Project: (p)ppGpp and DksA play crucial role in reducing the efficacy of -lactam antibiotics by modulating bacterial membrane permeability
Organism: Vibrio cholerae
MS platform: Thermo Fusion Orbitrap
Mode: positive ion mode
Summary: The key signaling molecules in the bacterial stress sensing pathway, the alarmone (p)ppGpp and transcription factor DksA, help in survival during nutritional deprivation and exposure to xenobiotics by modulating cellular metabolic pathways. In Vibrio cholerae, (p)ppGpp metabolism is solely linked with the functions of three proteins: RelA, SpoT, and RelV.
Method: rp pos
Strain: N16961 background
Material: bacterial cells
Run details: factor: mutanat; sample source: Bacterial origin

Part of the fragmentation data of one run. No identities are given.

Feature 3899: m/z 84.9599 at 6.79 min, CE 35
# m/z,intensité
64.1248,999
61.9520,959

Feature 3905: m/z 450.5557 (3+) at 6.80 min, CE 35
# m/z,intensité
1053.9623,82
626.7993,103
626.2995,307
625.7988,310
592.5649,100
552.7659,394
552.2633,382
429.2673,84
358.6978,81
247.1447,168
219.1498,350
156.0773,382
129.1027,85
120.0813,821
110.0716,200
86.0968,196
84.0813,94
72.0812,999

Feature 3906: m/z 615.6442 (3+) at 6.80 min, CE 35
# m/z,intensité
862.9311,88
805.9052,87
610.3046,166
609.9751,319
609.6439,496
609.3079,288
575.9599,91
524.7830,93
230.0779,80
229.1189,167
201.1236,88
183.1142,92
150.2235,86
120.0658,252
87.1001,104
86.0969,999
74.0603,177
69.0701,88

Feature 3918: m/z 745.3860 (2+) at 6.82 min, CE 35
# m/z,intensité
745.3876,999
693.3685,207
692.8680,500
593.3256,149
588.2622,149
360.2292,234
247.1452,785
230.1138,164
226.1190,153
219.1497,966
217.0826,197
129.1027,256
120.0812,954
86.0968,549
84.0810,153
84.0448,178
72.0810,270
70.0654,222

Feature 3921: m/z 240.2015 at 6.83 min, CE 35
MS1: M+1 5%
# m/z,intensité
214.9182,999
198.0770,967
102.8666,862
50.0358,866

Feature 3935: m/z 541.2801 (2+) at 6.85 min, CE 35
# m/z,intensité
844.4994,190
727.0824,178
594.5459,177
541.2822,738
532.7747,232
420.2103,318
375.9913,190
337.0884,188
329.5176,186
247.1442,232
219.1498,599
186.1240,319
173.5353,422
129.1027,554
120.0814,999
86.0968,287
84.0810,271
72.0811,735

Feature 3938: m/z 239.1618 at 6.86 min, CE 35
# m/z,intensité
239.1626,999
208.8047,177
139.0989,168
100.0969,257
73.0472,200

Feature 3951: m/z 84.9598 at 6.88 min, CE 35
# m/z,intensité
80.3476,986
74.4993,999
58.7330,838

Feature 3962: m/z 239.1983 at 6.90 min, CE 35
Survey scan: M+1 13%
# m/z,intensité
239.1993,999
188.9124,75
95.0860,68

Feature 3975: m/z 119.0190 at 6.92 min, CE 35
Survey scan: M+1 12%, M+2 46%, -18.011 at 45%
# m/z,intensité
111.5120,862
111.4324,759
91.0542,894
78.1132,774
73.2646,645
61.2326,767
59.2251,782
58.2019,999
56.9129,679

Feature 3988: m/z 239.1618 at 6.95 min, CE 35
# m/z,intensité
239.1629,999
223.8270,214
126.8717,204
92.9538,233
77.8821,207
73.0472,247

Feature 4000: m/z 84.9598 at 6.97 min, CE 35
# m/z,intensité
78.7886,753
73.0024,740
56.9651,999
54.3558,806

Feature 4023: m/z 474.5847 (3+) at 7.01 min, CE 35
# m/z,intensité
604.3405,276
603.8390,866
603.3376,999
588.3128,218
459.2689,559
217.0827,539
189.0876,856
171.0768,183
154.0502,221
129.1027,814
126.0556,382
120.0811,239
102.0551,143
86.0969,361
84.0812,444
84.0446,192
70.0653,145
60.0446,218

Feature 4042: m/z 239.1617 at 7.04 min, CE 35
# m/z,intensité
239.1623,999
138.9909,269
55.0545,335
52.0725,253

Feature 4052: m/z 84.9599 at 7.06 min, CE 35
# m/z,intensité
82.5898,757
68.3927,999
65.7673,943
55.2653,741

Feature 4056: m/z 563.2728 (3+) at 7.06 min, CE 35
# m/z,intensité
722.8754,150
722.3724,273
666.3339,512
665.8310,782
609.7924,362
609.2897,609
482.2527,130
480.7474,142
480.2448,212
358.1617,329
245.0777,992
217.0825,596
199.1812,143
183.1498,141
181.0614,191
110.0715,162
86.0969,999
70.0655,382

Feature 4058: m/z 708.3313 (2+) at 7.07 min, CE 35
# m/z,intensité
1205.6246,171
984.9354,146
766.2401,156
708.3354,999
605.6971,147
467.7146,166
410.9339,160
409.6462,145
402.2159,258
298.9786,161
156.0773,621
125.9525,155
121.8871,146
110.0716,222
108.5263,151
86.0969,316
70.5332,143
55.9731,140

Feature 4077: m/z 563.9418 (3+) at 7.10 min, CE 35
# m/z,intensité
723.3779,191
722.8733,246
666.8339,306
666.3342,599
665.8333,518
609.7905,335
609.2889,524
600.7852,207
480.2461,194
358.1615,285
245.0774,977
243.1349,186
217.0827,420
199.1811,198
173.5342,332
110.0716,202
86.0969,999
70.0654,353

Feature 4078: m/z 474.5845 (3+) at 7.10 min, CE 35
# m/z,intensité
1246.5153,443
1064.2896,443
870.1224,485
603.8393,879
603.3379,999
588.3130,515
523.4542,455
459.2701,509
357.5415,434
259.1509,429
217.0821,670
189.0873,670
129.1026,973
126.0553,473
86.0967,566
84.0812,561
80.9480,475
52.6193,426

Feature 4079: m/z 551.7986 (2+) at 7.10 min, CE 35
# m/z,intensité
884.1673,86
713.0886,90
551.7994,999
514.2830,132
270.6387,104
237.1353,268
220.1093,110
217.0820,132
189.0872,88
187.0721,118
173.5361,185
166.0617,125
149.9799,92
149.9704,87
132.9445,91
110.0715,167
86.0967,206
72.0811,230

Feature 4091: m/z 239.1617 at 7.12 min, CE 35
# m/z,intensité
239.1626,999
165.0329,156
150.0025,165
146.0498,184
69.0979,168
60.9869,194

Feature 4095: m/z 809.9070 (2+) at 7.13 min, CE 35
# m/z,intensité
1357.0309,454
1132.7750,432
966.1467,407
809.9118,517
587.2947,445
376.1871,871
374.9987,426
277.1188,820
264.0204,375
249.1238,999
231.1142,535
192.5322,421
101.0711,390
90.0257,364
87.0203,471
86.0967,532
55.2014,418

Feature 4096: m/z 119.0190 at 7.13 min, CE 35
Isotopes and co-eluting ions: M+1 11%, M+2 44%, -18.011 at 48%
# m/z,intensité
110.3106,925
106.3250,742
105.0036,999
104.4108,772
91.0545,920
84.6729,827
67.3791,688
66.7299,801
60.8840,760
60.3235,688
57.4912,862

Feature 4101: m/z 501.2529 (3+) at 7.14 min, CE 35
# m/z,intensité
621.8040,239
621.3013,298
612.7889,110
501.2589,207
495.9174,155
495.5827,276
495.2518,188
374.1837,125
343.1704,258
233.1655,516
227.1152,229
156.0773,672
129.1028,265
120.0813,999
110.0718,389
86.0969,456
84.0813,265
70.0656,503

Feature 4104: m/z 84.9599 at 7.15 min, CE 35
# m/z,intensité
81.8008,835
76.8092,783
72.8810,736
70.4135,852
62.6886,999
56.9650,849

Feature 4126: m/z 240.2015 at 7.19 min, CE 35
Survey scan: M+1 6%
# m/z,intensité
240.2029,819
173.5466,999
164.7807,589
114.0309,549
109.4499,510
106.4092,493
81.8176,554
81.3088,542
56.8558,514
52.3748,470

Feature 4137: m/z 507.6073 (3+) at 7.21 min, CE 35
# m/z,intensité
711.8790,244
711.3746,252
668.3615,242
667.8597,291
659.3505,148
603.8409,124
603.3394,150
588.3128,136
507.6092,110
459.2689,213
187.1085,232
173.5321,146
159.1136,210
129.1029,412
120.0815,178
86.0967,111
84.0812,210
72.0812,999

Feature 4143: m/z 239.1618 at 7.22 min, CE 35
# m/z,intensité
239.1625,999
116.8577,259
75.9182,213
73.0471,415

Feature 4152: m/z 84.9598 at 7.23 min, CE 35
# m/z,intensité
82.8303,999
61.6173,957
55.1910,865

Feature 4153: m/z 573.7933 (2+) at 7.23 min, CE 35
# m/z,intensité
734.0481,145
573.7966,387
491.7530,144
491.2556,332
482.7448,204
477.2582,234
459.1996,211
441.7231,151
270.1093,203
242.1870,181
173.5361,466
166.0868,667
129.1026,575
120.0813,722
86.0969,506
84.0446,171
72.0812,999
70.0655,235
